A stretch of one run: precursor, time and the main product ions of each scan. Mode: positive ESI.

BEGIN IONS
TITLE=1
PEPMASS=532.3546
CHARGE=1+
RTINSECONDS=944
196.115 1
319.111 3
320.115 2
375.173 48
376.175 100
431.235 25
432.238 97
487.294 5
488.301 40
532.355 7
END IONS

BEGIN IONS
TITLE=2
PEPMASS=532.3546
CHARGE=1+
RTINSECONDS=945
431.326 7
432.316 21
486.835 1
487.577 23
488.394 100
END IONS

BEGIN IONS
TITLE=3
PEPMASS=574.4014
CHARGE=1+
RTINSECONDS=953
389.345 100
403.090 15
477.565 10
487.450 89
514.354 11
529.495 40
538.354 10
556.283 44
557.606 18
566.447 9
END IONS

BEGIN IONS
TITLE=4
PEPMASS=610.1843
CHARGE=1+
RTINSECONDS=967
149.045 14
221.084 30
239.095 10
266.999 11
281.051 19
285.010 21
299.062 14
355.070 100
400.985 15
415.037 10
END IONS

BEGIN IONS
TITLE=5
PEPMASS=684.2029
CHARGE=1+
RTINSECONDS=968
149.045 28
221.085 44
225.043 27
281.051 18
285.010 16
341.018 100
355.070 68
359.029 76
400.985 17
429.088 39
END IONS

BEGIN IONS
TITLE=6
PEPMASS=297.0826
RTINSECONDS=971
90.995 3
141.094 6
167.106 4
181.030 13
193.066 6
205.043 11
219.097 100
279.223 41
280.280 11
281.052 54
END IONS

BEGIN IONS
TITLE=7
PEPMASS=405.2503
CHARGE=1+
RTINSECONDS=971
128.954 8
135.067 6
143.846 4
164.922 3
193.870 4
219.123 6
291.194 72
303.182 100
321.194 9
375.251 71
END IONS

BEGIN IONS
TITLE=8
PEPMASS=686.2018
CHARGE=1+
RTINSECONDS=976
149.045 52
221.084 64
341.018 98
342.018 51
343.016 100
355.070 55
357.067 64
359.029 70
361.026 70
431.087 48
END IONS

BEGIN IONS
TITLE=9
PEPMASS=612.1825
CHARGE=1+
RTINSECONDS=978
221.049 4
283.112 4
355.040 57
356.069 38
357.053 100
371.048 3
373.116 7
579.149 9
594.551 3
595.262 4
END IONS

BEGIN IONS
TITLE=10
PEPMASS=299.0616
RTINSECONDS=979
185.102 4
198.141 3
199.155 3
246.187 21
263.193 5
264.194 52
280.255 4
281.209 100
282.210 85
283.002 7
END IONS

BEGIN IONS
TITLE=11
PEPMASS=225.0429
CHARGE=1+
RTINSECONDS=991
95.085 5
105.033 19
129.958 5
166.957 62
192.818 4
197.097 6
207.079 12
209.029 100
211.009 20
END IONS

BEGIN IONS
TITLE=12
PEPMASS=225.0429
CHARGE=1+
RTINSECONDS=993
153.039 5
165.047 6
168.093 4
183.063 10
197.172 10
207.152 95
208.200 15
208.993 100
209.979 8
211.016 19
END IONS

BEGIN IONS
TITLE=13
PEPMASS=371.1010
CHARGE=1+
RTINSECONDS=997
116.968 37
128.953 11
149.045 7
195.036 100
266.999 35
268.951 8
268.978 4
281.050 11
285.010 69
355.069 17
END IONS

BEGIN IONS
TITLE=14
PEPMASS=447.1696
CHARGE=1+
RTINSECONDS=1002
223.053 11
258.993 14
271.216 18
279.061 20
289.222 11
335.160 98
391.129 100
392.159 7
429.200 12
431.157 9
END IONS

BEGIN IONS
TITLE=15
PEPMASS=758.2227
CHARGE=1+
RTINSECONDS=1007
149.045 60
184.073 34
221.084 51
225.043 29
281.051 100
299.062 71
341.018 69
355.070 52
359.029 62
415.037 64
END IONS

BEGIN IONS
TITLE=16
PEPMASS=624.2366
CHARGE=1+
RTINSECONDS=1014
147.066 8
149.045 33
207.032 18
221.084 100
225.043 55
239.095 27
281.051 29
295.103 34
299.062 20
369.122 12
END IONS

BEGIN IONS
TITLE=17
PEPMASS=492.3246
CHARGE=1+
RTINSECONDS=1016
380.356 22
408.214 6
431.307 6
432.448 8
434.693 6
436.347 6
447.174 73
474.391 33
475.365 100
484.054 33
END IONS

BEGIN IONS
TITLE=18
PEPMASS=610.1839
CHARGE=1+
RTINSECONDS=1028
149.045 12
221.084 30
239.095 9
266.999 11
281.051 20
285.010 22
299.062 13
355.070 100
400.985 15
415.037 10
END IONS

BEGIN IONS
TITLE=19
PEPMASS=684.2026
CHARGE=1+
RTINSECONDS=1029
149.045 25
221.084 46
225.043 26
281.051 18
285.010 17
341.018 100
355.070 68
359.029 74
400.984 14
429.088 37
END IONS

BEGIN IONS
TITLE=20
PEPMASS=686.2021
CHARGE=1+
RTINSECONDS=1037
149.045 49
221.085 65
341.018 95
342.018 48
343.016 100
355.070 60
357.068 72
359.028 66
361.026 73
431.087 53
END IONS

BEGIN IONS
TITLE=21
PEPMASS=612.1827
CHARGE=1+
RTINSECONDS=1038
149.045 21
221.084 37
223.081 13
281.051 17
283.048 16
285.010 19
355.070 65
356.070 38
357.068 100
402.983 19
END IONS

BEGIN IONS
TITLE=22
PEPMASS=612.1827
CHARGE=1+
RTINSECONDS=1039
221.061 4
281.101 4
283.075 4
355.041 52
356.061 34
357.070 100
373.178 5
579.157 9
594.684 3
595.313 5
END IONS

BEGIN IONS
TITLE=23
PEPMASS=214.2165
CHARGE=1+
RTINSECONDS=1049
99.121 17
114.107 27
126.932 12
138.939 17
158.020 84
172.177 18
179.134 15
187.044 21
196.212 74
197.180 100
END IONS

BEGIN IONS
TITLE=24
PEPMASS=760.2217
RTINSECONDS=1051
184.017 82
281.051 83
283.059 50
300.915 27
429.146 34
431.181 46
503.229 37
504.330 41
505.155 100
743.512 34
END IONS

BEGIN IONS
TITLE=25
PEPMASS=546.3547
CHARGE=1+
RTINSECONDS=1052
184.015 100
208.006 3
403.215 2
459.476 5
485.220 6
486.495 2
511.445 2
528.416 82
529.422 46
537.764 3
END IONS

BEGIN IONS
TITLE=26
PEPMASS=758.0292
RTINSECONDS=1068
149.045 40
221.084 47
225.043 23
281.051 100
299.062 75
341.017 66
355.070 57
359.028 42
415.037 62
429.089 37
END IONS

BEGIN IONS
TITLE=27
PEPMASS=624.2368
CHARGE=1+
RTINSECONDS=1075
149.045 32
207.032 18
221.084 100
225.043 50
239.095 26
281.051 26
283.019 10
295.103 31
299.062 18
369.122 11
END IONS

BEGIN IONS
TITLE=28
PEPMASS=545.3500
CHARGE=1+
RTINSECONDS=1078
312.941 16
326.919 17
441.328 21
442.351 27
478.507 34
485.026 38
487.250 37
501.234 33
527.634 97
528.494 100
END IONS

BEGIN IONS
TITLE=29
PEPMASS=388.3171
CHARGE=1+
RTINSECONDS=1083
178.145 9
265.074 11
269.335 35
314.387 16
330.306 19
332.329 20
342.251 14
343.303 49
367.775 9
371.356 100
END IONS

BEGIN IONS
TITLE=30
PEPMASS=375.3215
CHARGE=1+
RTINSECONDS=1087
128.953 25
209.128 13
263.046 100
287.847 8
292.201 26
293.186 45
302.186 55
316.194 48
319.108 68
358.247 17
END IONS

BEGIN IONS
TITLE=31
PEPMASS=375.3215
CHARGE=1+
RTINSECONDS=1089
107.072 41
125.060 23
135.017 61
155.095 26
172.083 56
188.075 87
216.062 23
316.303 27
319.248 100
357.363 36
END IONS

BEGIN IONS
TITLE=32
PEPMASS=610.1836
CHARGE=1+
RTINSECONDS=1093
149.045 14
221.084 30
239.095 9
266.999 11
281.051 20
285.010 21
299.062 14
355.070 100
400.985 16
415.037 10
END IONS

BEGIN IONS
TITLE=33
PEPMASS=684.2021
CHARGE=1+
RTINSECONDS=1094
149.045 27
221.084 46
225.043 25
281.051 17
285.010 18
341.018 100
355.070 66
359.029 73
400.985 14
429.088 37
END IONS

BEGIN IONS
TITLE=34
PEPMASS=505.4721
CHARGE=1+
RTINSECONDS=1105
321.162 36
364.367 43
409.413 44
410.271 40
445.468 33
447.260 40
461.256 83
480.559 45
488.408 100
489.475 87
END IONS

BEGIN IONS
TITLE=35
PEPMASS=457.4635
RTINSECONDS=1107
228.184 50
229.197 100
230.189 47
372.094 1
439.464 3
440.468 2
END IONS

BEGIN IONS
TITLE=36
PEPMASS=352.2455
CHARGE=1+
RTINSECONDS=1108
164.993 37
166.086 18
193.048 16
194.039 100
210.006 43
292.140 36
306.231 42
334.252 48
335.253 48
350.140 46
END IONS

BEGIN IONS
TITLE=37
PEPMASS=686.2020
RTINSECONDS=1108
221.085 60
341.018 81
342.018 46
343.016 100
355.070 75
357.068 87
359.029 58
361.026 65
429.088 52
431.087 99
END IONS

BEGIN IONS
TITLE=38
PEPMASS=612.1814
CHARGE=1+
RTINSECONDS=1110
149.045 27
221.084 38
281.051 20
285.010 24
287.007 18
299.062 15
355.070 65
356.071 43
357.068 100
402.983 24
END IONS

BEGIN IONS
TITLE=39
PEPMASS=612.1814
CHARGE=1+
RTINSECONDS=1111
221.072 4
281.050 4
283.101 4
355.057 57
356.068 42
357.057 100
371.063 3
373.194 5
579.227 7
595.196 7
END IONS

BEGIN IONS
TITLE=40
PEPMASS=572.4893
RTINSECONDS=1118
460.387 29
461.487 8
500.476 6
511.291 4
512.410 4
554.484 4
555.380 5
557.474 34
558.587 18
572.495 100
END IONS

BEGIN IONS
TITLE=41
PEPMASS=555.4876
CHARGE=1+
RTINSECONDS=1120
243.161 23
261.285 40
278.149 100
328.189 36
329.214 18
497.437 12
498.232 12
537.370 26
538.331 37
546.642 13
END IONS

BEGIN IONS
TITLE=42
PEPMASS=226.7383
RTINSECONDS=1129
114.036 3
128.101 4
135.051 4
142.186 4
167.158 5
191.150 38
192.121 4
208.163 4
209.136 100
210.200 5
END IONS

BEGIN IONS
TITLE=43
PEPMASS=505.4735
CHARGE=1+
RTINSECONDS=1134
163.016 23
167.989 13
174.128 24
221.854 14
364.292 27
400.370 13
445.271 14
446.275 100
447.269 12
486.800 13
END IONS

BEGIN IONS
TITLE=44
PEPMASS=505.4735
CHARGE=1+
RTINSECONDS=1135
299.167 10
364.387 23
445.422 22
446.313 36
447.336 24
448.389 8
460.480 20
487.401 100
488.413 73
496.475 8
END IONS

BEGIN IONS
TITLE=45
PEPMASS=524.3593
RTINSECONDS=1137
104.107 2
184.073 100
185.077 26
186.078 18
273.180 6
274.183 6
506.350 3
524.366 4
END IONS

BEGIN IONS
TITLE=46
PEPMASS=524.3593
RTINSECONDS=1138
124.941 2
184.014 100
185.023 30
186.023 24
273.117 7
274.193 10
339.308 3
496.369 3
506.396 95
507.006 8
END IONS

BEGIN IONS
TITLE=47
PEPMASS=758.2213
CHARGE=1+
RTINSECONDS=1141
149.045 58
184.073 53
221.084 54
225.043 24
281.051 100
299.062 76
341.018 70
355.070 47
359.029 60
415.037 60
END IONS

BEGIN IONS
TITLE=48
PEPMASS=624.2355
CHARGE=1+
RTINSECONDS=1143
147.066 11
149.045 43
167.055 7
207.033 26
221.084 100
225.043 69
239.095 32
281.051 32
295.103 8
299.062 22
END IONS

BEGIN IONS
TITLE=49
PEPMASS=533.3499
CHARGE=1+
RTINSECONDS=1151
193.131 9
391.418 14
392.311 31
431.297 13
432.396 13
473.420 9
474.336 10
488.418 100
515.450 32
525.126 9
END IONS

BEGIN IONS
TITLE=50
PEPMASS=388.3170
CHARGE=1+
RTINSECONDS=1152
269.316 16
325.163 27
328.279 13
332.327 6
333.197 8
343.215 12
347.109 6
358.367 8
370.319 25
371.279 100
END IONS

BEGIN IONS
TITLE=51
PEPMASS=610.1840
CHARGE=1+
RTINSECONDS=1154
149.045 14
221.085 31
239.095 9
266.999 11
281.051 20
285.010 20
299.062 14
355.070 100
400.985 14
415.037 10
END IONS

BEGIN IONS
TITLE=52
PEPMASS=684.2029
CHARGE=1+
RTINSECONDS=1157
149.045 27
221.085 45
225.043 27
281.051 18
285.010 18
341.018 100
355.070 66
359.029 72
400.985 16
429.089 40
END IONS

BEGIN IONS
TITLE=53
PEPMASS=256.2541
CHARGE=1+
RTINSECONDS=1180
124.040 2
143.079 2
151.122 2
165.100 3
200.135 2
219.171 7
220.180 7
221.187 50
238.215 11
239.178 100
END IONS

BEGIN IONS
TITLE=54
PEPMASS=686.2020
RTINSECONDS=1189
149.045 63
221.084 63
225.043 48
341.018 91
342.018 47
343.015 100
355.070 40
357.068 50
359.029 69
361.026 78
END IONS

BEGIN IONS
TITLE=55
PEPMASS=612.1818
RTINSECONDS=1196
149.045 12
221.085 25
223.081 11
281.051 12
283.048 10
355.070 61
356.070 38
357.068 100
402.982 11
417.035 12
END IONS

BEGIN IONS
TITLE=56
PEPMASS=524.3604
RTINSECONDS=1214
167.936 4
183.969 21
185.046 7
186.054 5
339.342 6
463.257 92
464.304 15
504.458 3
506.404 100
507.431 13
END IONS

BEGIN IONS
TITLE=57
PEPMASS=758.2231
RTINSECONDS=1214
149.045 60
184.073 64
221.084 51
225.043 27
281.051 100
299.062 65
341.018 74
355.070 48
359.029 55
415.037 44
END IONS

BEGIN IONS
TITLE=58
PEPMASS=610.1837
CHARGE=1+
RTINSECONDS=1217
149.045 13
221.085 30
239.095 9
266.999 11
281.051 20
285.010 19
299.062 13
355.070 100
400.985 16
415.037 11
END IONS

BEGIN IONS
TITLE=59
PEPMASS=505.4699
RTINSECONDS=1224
106.000 31
128.954 67
184.074 100
198.976 49
264.229 33
275.022 51
331.083 39
446.283 35
462.259 71
463.158 31
END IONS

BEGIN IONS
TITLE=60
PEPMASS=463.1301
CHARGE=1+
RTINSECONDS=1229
279.186 9
305.063 10
399.311 9
403.261 37
405.315 11
420.316 10
427.503 10
444.352 32
445.462 100
446.287 46
END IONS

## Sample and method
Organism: Homo sapiens
Mass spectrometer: LTQ Orbitrap Velos
Run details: material: Calu-3 2B4 cells; treatment: MERS-CoV expressing RFP infection; method: lipidomics, positive mode; time: 3 hours
Data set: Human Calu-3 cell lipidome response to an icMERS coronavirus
